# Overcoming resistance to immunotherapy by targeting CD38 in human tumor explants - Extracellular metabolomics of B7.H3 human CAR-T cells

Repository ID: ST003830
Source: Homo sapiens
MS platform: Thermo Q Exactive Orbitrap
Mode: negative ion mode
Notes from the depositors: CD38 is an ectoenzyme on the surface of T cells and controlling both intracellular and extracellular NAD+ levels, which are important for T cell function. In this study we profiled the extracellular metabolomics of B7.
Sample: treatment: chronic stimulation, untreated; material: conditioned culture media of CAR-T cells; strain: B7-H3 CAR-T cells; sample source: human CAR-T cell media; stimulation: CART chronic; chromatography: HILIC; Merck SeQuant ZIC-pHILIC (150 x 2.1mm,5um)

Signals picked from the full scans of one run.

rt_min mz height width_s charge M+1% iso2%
10.50 401.057 1.3e7 16 1 14 4
10.50 120.012 3.6e6 5 - - -
10.52 191.019 8.7e7 21 1 7 2
10.52 165.040 5.0e6 24 1 7 -
10.54 147.030 6.1e7 21 1 6 1
10.54 129.019 5.0e7 21 1 6 1
10.54 87.009 1.9e7 17 1 3 -
10.54 111.008 9.0e6 18 1 6 3
10.54 128.035 7.5e6 9 - - -
10.56 99.009 5.6e6 13 1 5 -
10.56 85.029 4.5e6 18 1 5 -
10.58 145.014 8.2e6 13 - - -
10.58 260.998 4.5e6 8 1 8 9
10.60 239.016 1.3e8 9 1 6 9
10.60 101.024 2.9e7 24 1 5 -
10.60 120.012 9.4e6 8 1 3 4
10.64 407.027 7.9e6 5 1 15 -
10.64 78.959 7.4e6 3 - - -
10.64 425.038 4.1e6 5 - - -
10.64 207.014 3.7e6 12 1 8 -
10.64 163.025 3.6e6 13 1 7 -
10.66 336.993 7.2e6 8 1 5 11
10.68 96.969 2.3e8 3 - - -
10.68 288.996 8.8e6 8 1 7 3
10.68 307.007 3.6e6 8 1 10 -
10.72 96.969 4.0e8 5 - - -
10.73 194.946 3.4e8 10 - - -
10.73 78.959 5.1e7 8 - - -
10.73 314.905 8.7e6 15 - - -
10.73 196.950 5.2e6 10 - - -
10.75 96.969 4.3e8 5 1 0 1
10.75 176.936 2.4e8 10 1 0 1
10.75 292.923 6.1e7 9 1 1 3
10.75 254.913 1.4e7 10 - - -
10.75 390.900 8.5e6 9 - - -
10.77 414.846 2.0e7 12 1 4 3
10.77 158.925 1.5e7 10 - - -
10.77 512.822 1.4e7 14 1 5 5
10.77 174.947 1.3e7 16 - - -
10.77 334.879 1.2e7 10 1 5 4
10.77 236.902 7.6e6 10 - - -
10.77 412.882 6.4e6 14 - - -
10.79 216.928 7.4e6 17 - - -
10.79 398.886 3.9e6 14 - - -
10.81 96.969 3.8e8 7 1 0 1
10.81 78.959 3.8e7 8 - - -
10.81 128.035 3.1e7 22 1 6 -
10.83 89.024 1.2e7 15 - - -
10.85 115.003 6.9e6 5 - - -
10.89 101.024 1.4e7 32 - - -
10.89 277.032 3.8e6 12 1 9 -
10.91 133.014 9.9e7 9 1 5 1
10.91 115.003 1.3e7 7 1 3 -
10.91 275.021 7.2e6 7 1 8 -
10.91 319.011 5.0e6 7 1 9 -
10.93 179.056 1.2e8 13 1 7 1
10.93 89.024 1.2e7 12 - - -
10.95 105.019 1.6e7 16 1 4 1
10.95 113.024 4.7e6 17 - - -
10.95 177.004 3.3e6 16 - - -
10.97 365.053 5.7e6 7 1 11 -
11.06 433.134 6.9e6 13 1 13 4
11.10 335.157 5.1e7 14 1 13 2
11.10 173.104 7.3e6 14 1 6 -
11.10 136.033 6.2e6 5 - - -
11.12 245.125 9.3e6 13 1 10 -
11.12 393.011 4.9e6 9 1 13 -
11.18 113.024 4.7e6 13 - - -
11.22 423.022 2.5e8 14 1 13 4
11.22 135.030 2.4e8 24 1 4 1
11.22 422.026 6.0e7 14 - - -
11.22 89.024 9.9e6 7 - - -
11.23 207.014 5.7e7 17 1 6 1
11.33 94.980 1.8e7 39 - - -
11.33 101.024 1.2e7 28 - - -
11.33 89.024 1.0e7 20 - - -
11.33 156.030 3.7e6 10 1 6 -
11.35 113.024 3.8e6 40 - - -
11.45 259.022 5.3e6 12 1 7 -
11.47 136.033 6.5e6 15 - - -
11.49 94.980 1.8e7 10 - - -
11.50 205.035 4.8e6 10 1 8 -
11.60 440.132 3.4e6 13 1 22 3
11.64 118.998 8.2e6 11 1 4 1
11.66 94.980 1.8e7 15 - - -
11.66 89.024 7.9e6 11 - - -
11.68 201.004 3.3e6 12 1 8 -
11.82 307.151 3.3e6 25 1 12 2
11.84 89.024 7.2e6 25 - - -
11.86 199.969 8.8e6 9 1 3 8
11.87 165.040 8.0e6 11 1 5 -
11.87 313.004 7.4e6 11 1 6 3
11.87 88.988 4.6e6 4 - - -
11.87 209.030 4.4e6 11 1 8 2
11.95 94.980 1.9e7 21 - - -
11.97 288.949 1.3e7 13 - - -
12.01 88.988 1.2e8 9 1 2 1
12.01 210.972 1.1e7 12 1 2 4
12.01 220.939 1.0e7 8 1 3 4
12.01 96.969 3.6e6 17 - - -
12.01 287.953 3.3e6 14 - - -
12.07 94.980 1.8e7 5 - - -
12.07 96.960 5.0e6 4 - - -
12.09 270.939 4.2e6 15 - - -
12.15 96.960 1.2e8 5 - - -
12.19 174.937 3.7e6 11 - - -
12.21 96.960 1.4e8 8 1 0 7
12.21 194.927 7.3e7 11 1 0 10
12.21 216.909 8.4e6 13 - - -
12.25 101.024 7.0e6 100 - - -
12.27 191.019 1.8e8 14 1 7 1
12.27 173.009 1.7e7 11 1 8 1
12.27 129.019 1.1e7 12 1 6 1
12.27 128.035 7.7e6 13 - - -
12.29 111.009 1.3e7 14 1 6 -
12.29 294.993 8.3e6 13 1 7 3
12.35 94.980 1.9e7 4 - - -
12.37 89.024 6.5e6 12 - - -
12.37 372.970 3.5e6 7 1 12 5
12.37 96.969 3.4e6 82 - - -
12.42 216.981 9.4e6 18 1 7 4
12.52 131.082 2.6e7 18 1 0 -
12.70 89.024 5.7e6 22 - - -
13.03 89.024 5.3e6 13 - - -
13.15 116.983 2.5e7 20 1 3 -
13.17 89.024 4.6e6 6 - - -
13.40 189.004 8.6e6 12 1 7 -
13.48 319.063 3.9e6 17 - - -
13.56 145.098 8.9e7 16 1 0 -
13.56 146.101 5.7e6 16 1 3 -
13.56 153.112 3.5e6 16 - - -
13.71 89.024 4.6e6 9 - - -
13.77 128.035 3.8e6 12 - - -
13.85 89.024 4.6e6 5 - - -
13.93 128.035 3.9e6 14 - - -
14.00 101.024 4.2e6 10 - - -
14.04 347.216 1.4e7 16 1 12 -
14.06 173.104 3.3e8 20 1 6 -
14.06 131.082 6.9e7 20 1 0 -
14.06 156.078 7.5e6 20 - - -
14.06 695.442 7.4e6 20 1 30 7
14.06 89.024 4.6e6 9 - - -
14.06 174.101 4.5e6 20 1 6 -
14.06 195.086 3.7e6 38 - - -
14.06 132.086 3.7e6 20 1 3 -
14.08 521.327 1.6e7 20 1 21 4
14.08 369.198 5.3e6 35 1 15 -
14.14 94.980 2.0e7 69 - - -
14.14 128.035 3.4e6 5 - - -
14.29 94.980 1.9e7 9 - - -
14.37 172.958 1.1e7 39 - - -
14.37 154.947 3.4e6 35 - - -
14.39 89.024 4.4e6 33 - - -
14.41 94.980 1.9e7 4 - - -
14.45 94.980 2.0e7 15 - - -
14.78 194.906 1.7e7 39 - - -
14.78 272.883 6.3e6 42 - - -
15.03 112.937 1.1e7 12 - - -
15.46 254.981 3.7e6 13 1 7 5
15.90 94.980 1.7e7 8 - - -
16.37 94.980 1.5e7 7 - - -
16.57 94.980 1.6e7 15 - - -
16.85 94.980 1.6e7 17 - - -
17.22 94.980 1.5e7 20 - - -
17.32 100.985 8.6e6 6 - - -
17.40 80.012 5.1e6 5 - - -
17.55 80.012 1.0e7 13 - - -
17.61 579.810 1.6e7 25 - - -
17.61 526.827 7.4e6 25 1 11 -
17.61 654.788 7.2e6 24 - - -
17.61 348.887 5.7e6 25 - - -
17.63 864.720 4.1e6 25 - - -
17.65 860.050 5.9e6 18 - - -
17.67 100.985 7.3e7 42 1 1 1
17.67 930.691 3.0e7 23 1 15 5
17.67 144.975 1.9e7 17 - - -
17.67 348.387 9.7e6 26 - - -
17.67 272.921 7.6e6 34 - - -
17.67 719.264 6.0e6 19 1 15 -
17.67 686.279 6.0e6 22 1 12 -
17.67 441.863 5.4e6 29 - - -
17.67 633.295 5.3e6 23 2 72 -
17.67 825.228 3.4e6 21 - - -
17.69 228.931 2.7e8 34 - - -
17.69 294.903 1.4e8 31 1 4 2
17.69 506.831 6.3e7 29 1 7 -
17.69 824.727 5.5e7 23 1 12 4
17.69 546.823 4.4e7 26 - - -
17.69 665.779 3.7e7 23 1 12 -
17.69 312.914 2.9e7 31 1 5 -
17.69 771.746 2.4e7 21 1 12 -
17.69 877.710 1.1e7 19 - - -
17.69 908.708 1.1e7 21 - - -
17.69 732.093 7.9e6 18 - - -
17.69 754.085 7.2e6 18 - - -
17.69 789.406 6.7e6 18 - - -
17.69 613.299 6.2e6 22 1 16 -
17.69 983.674 5.8e6 19 1 11 -
17.69 484.850 5.5e6 29 1 9 -
17.69 145.983 4.1e6 37 - - -
